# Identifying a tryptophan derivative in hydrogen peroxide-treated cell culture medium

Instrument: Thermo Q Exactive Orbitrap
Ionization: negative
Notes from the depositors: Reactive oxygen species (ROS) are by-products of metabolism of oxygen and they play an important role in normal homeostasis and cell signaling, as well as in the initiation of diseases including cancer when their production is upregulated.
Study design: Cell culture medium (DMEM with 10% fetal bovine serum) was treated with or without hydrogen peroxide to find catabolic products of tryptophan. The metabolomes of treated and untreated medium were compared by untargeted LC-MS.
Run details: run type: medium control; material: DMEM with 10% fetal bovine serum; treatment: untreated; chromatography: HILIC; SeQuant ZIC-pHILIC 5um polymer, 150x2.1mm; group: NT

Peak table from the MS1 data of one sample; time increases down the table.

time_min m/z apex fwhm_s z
11.74 162.0221 3.7e4 14 -
11.74 135.0665 3.7e4 14 -
11.74 146.0350 3.7e4 10 -
11.74 201.0777 3.6e4 13 -
11.74 204.0884 3.6e4 11 -
11.74 161.0823 3.6e4 14 -
11.74 135.0552 3.4e4 18 -
11.74 196.0621 3.3e4 10 -
11.74 148.0619 3.2e4 14 -
11.74 230.1043 3.2e4 10 -
11.74 156.0557 3.2e4 4 -
11.74 165.0773 3.2e4 16 -
11.74 174.0664 3.1e4 14 -
11.74 211.0732 2.9e4 14 -
11.74 93.0084 2.9e4 16 -
11.74 255.0999 2.9e4 11 -
11.74 133.0394 2.7e4 11 -
11.74 176.0821 2.7e4 9 -
11.74 94.0287 2.5e4 13 -
11.74 237.0890 2.5e4 16 -
11.74 200.0571 2.5e4 11 -
11.74 178.0614 2.5e4 16 -
11.74 151.0503 2.4e4 20 -
11.74 309.0545 2.4e4 7 -
11.74 119.0604 2.4e4 15 -
11.74 164.0568 2.4e4 11 -
11.74 176.0570 2.3e4 11 -
11.74 155.0352 2.3e4 13 -
11.74 232.0836 2.3e4 10 -
11.74 140.0107 2.2e4 15 -
11.74 164.0820 2.2e4 11 -
11.74 193.0135 2.2e4 11 -
11.74 142.0400 2.1e4 11 -
11.74 143.0354 2.1e4 10 -
11.74 189.0886 2.1e4 9 -
11.76 181.0134 1.1e5 13 -
11.76 215.0452 1.0e5 11 -
11.76 397.1150 8.3e4 13 -
11.76 236.0302 6.6e4 11 -
11.76 304.0440 4.3e4 10 -
11.76 386.0627 3.6e4 10 -
11.76 306.9925 3.5e4 13 -
11.76 89.0426 2.4e4 16 -
11.76 206.0123 2.2e4 13 -
11.78 299.1126 5.5e4 13 -
11.78 192.9876 3.9e4 13 -
11.78 305.9955 3.0e4 13 -
11.78 106.0601 2.6e4 14 -
11.81 124.0506 1.0e5 13 -
11.81 104.0153 7.4e4 11 -
11.81 68.0130 7.0e4 14 -
11.81 77.0274 7.0e4 13 -
11.81 117.0425 6.4e4 13 -
11.81 111.0553 4.7e4 14 -
11.81 97.0396 4.5e4 14 -
11.81 161.0460 4.1e4 8 -
11.81 134.0713 4.1e4 15 -
11.81 125.0346 3.3e4 15 -
11.81 84.0192 3.1e4 11 -
11.81 140.0455 2.8e4 14 -
11.81 219.0766 2.7e4 11 -
11.81 203.0933 2.6e4 11 -
11.81 167.0567 2.5e4 21 -
11.83 307.1148 1.5e5 11 1
11.83 147.0666 1.1e5 14 -
11.83 81.0447 1.1e5 24 -
11.83 287.1014 9.4e4 12 -
11.83 160.0619 5.8e4 13 -
11.83 248.9835 5.7e4 18 -
11.83 218.0795 4.4e4 11 -
11.83 86.0237 4.3e4 194 -
11.83 217.0825 3.7e4 13 -
11.83 191.0931 3.6e4 14 -
11.83 111.0189 3.5e4 19 -
11.83 248.0904 3.4e4 12 -
11.83 151.0615 3.3e4 13 -
11.83 127.0502 2.6e4 17 -
11.83 183.0668 2.5e4 16 -
11.83 173.0462 2.5e4 5 -
11.85 144.0143 1.2e5 15 -
11.85 388.0145 4.8e4 10 -
11.85 247.0934 4.2e4 12 -
11.85 288.0984 3.0e4 10 -
11.85 188.0169 2.6e4 12 -
11.85 243.0708 2.4e4 8 -
11.87 104.0148 8.9e4 12 -
11.87 231.0595 7.7e4 11 -
11.87 159.9919 6.9e4 16 -
11.87 232.0566 5.5e4 12 -
11.87 177.0396 5.4e4 19 -
11.87 245.0925 5.2e4 12 -
11.87 217.0633 4.0e4 10 -
11.87 145.0113 3.7e4 16 -
11.87 218.0604 3.0e4 8 -
11.87 231.0470 2.6e4 11 -
11.87 276.0985 2.6e4 21 -
11.87 275.1016 2.6e4 15 -
11.87 145.0239 2.2e4 15 -
11.87 209.0774 2.1e4 8 -
11.89 278.9972 1.4e5 12 1
11.89 244.0954 9.7e4 11 -
11.89 144.0268 6.5e4 15 -
11.89 243.0984 5.3e4 14 -
11.89 282.0077 3.9e4 17 -
11.89 326.9614 3.9e4 10 -
11.89 105.0116 2.9e4 12 -
11.89 272.9561 2.5e4 7 -
11.89 355.9783 2.3e4 15 -
11.92 303.0319 2.1e5 14 2
11.92 323.0287 1.6e5 11 1
11.92 211.0251 6.3e4 12 -
11.92 170.9961 5.4e4 60 -
11.92 204.0638 4.7e4 27 -
11.92 285.9864 4.4e4 11 -
11.92 447.0039 3.5e4 10 -
11.92 313.0445 2.4e4 11 -
11.94 192.0173 1.2e5 12 1
11.94 278.0340 6.1e4 25 -
11.94 288.0060 4.3e4 10 -
11.94 393.0952 3.9e4 14 -
11.94 120.9798 3.6e4 12 -
11.94 130.0612 2.5e4 11 -
11.94 184.0070 2.2e4 18 -
11.96 302.5336 2.0e5 15 1
11.96 232.0102 1.1e5 13 -
11.96 145.0510 9.9e4 9 -
11.96 91.0389 5.8e4 10 -
11.96 421.0648 3.0e4 10 -
11.96 171.0669 2.9e4 7 -
11.99 614.1384 5.9e4 14 1
11.99 613.1414 5.2e4 14 -
11.99 146.0272 3.9e4 34 -
11.99 82.9530 2.7e4 29 -
11.99 234.0746 2.5e4 18 -
12.01 328.9811 8.2e4 11 -
12.01 367.9906 7.9e4 23 -
12.01 93.0178 4.0e4 8 -
12.01 233.0776 3.1e4 33 -
12.01 231.9977 2.4e4 12 -
12.01 629.0558 2.2e4 15 -
12.03 147.0611 5.4e4 8 -
12.03 146.9972 4.6e4 14 -
12.03 171.0669 2.9e4 4 -
12.03 327.9847 2.2e4 11 -
12.05 73.0284 1.7e5 14 -
12.05 251.0034 1.4e5 11 -
12.05 103.0390 1.1e5 19 -
12.05 259.0354 7.2e4 14 -
12.05 250.0072 3.6e4 12 -
12.07 99.0077 6.8e4 11 -
12.07 320.9953 2.7e4 8 -
12.07 441.9610 2.7e4 25 -
12.07 324.9455 2.5e4 14 -
12.09 94.9624 6.4e4 6 -
12.09 246.9679 4.5e4 16 -
12.09 404.1050 3.9e4 14 -
12.09 175.0240 3.1e4 16 -
12.15 136.0404 2.1e4 23 -
12.17 94.9630 6.9e4 29 -
12.19 135.0431 3.0e4 26 -
12.19 229.0826 2.3e4 15 -
12.21 229.9976 6.7e4 18 1
12.21 203.0668 4.5e4 29 -
12.21 336.8987 3.6e4 79 -
12.21 230.0797 3.3e4 15 -
12.21 68.0494 3.0e4 27 -
12.24 94.9960 7.1e4 8 -
12.24 91.0389 6.7e4 8 -
12.24 134.0462 3.2e4 35 -
12.24 136.8622 2.6e4 37 -
12.26 173.9567 2.0e5 42 -
12.26 210.9312 1.2e5 42 -
12.26 211.9994 8.3e4 15 -
12.26 310.9022 5.9e4 38 -
12.26 233.9240 3.6e4 40 -
12.26 288.9091 2.9e4 19 -
12.26 216.0066 2.8e4 14 -
12.26 292.0163 2.4e4 15 -
12.28 174.9540 1.4e5 42 -
12.28 286.9121 6.6e4 40 -
12.28 155.9460 3.2e4 41 -
12.28 209.9337 2.9e4 25 -
12.30 94.9631 6.1e4 9 -
12.30 292.8917 3.0e4 36 -
12.33 94.9965 7.1e4 12 -
12.33 167.9964 4.4e4 13 -
12.33 174.9613 2.8e4 41 -
12.33 234.9213 2.5e4 39 -
12.33 172.9167 2.2e4 8 -
12.35 160.0242 2.8e4 18 -
12.35 236.9529 2.7e4 49 -
12.39 134.9595 7.3e4 60 -
12.42 134.9721 5.1e4 56 -
12.42 280.1039 4.1e4 12 -
12.42 344.9761 2.5e4 12 -
12.44 166.9954 6.0e4 11 -
12.44 222.9145 4.0e4 53 -
12.44 318.9796 3.7e4 14 -
12.44 172.9157 2.3e4 42 -
12.46 156.9422 1.2e5 59 -
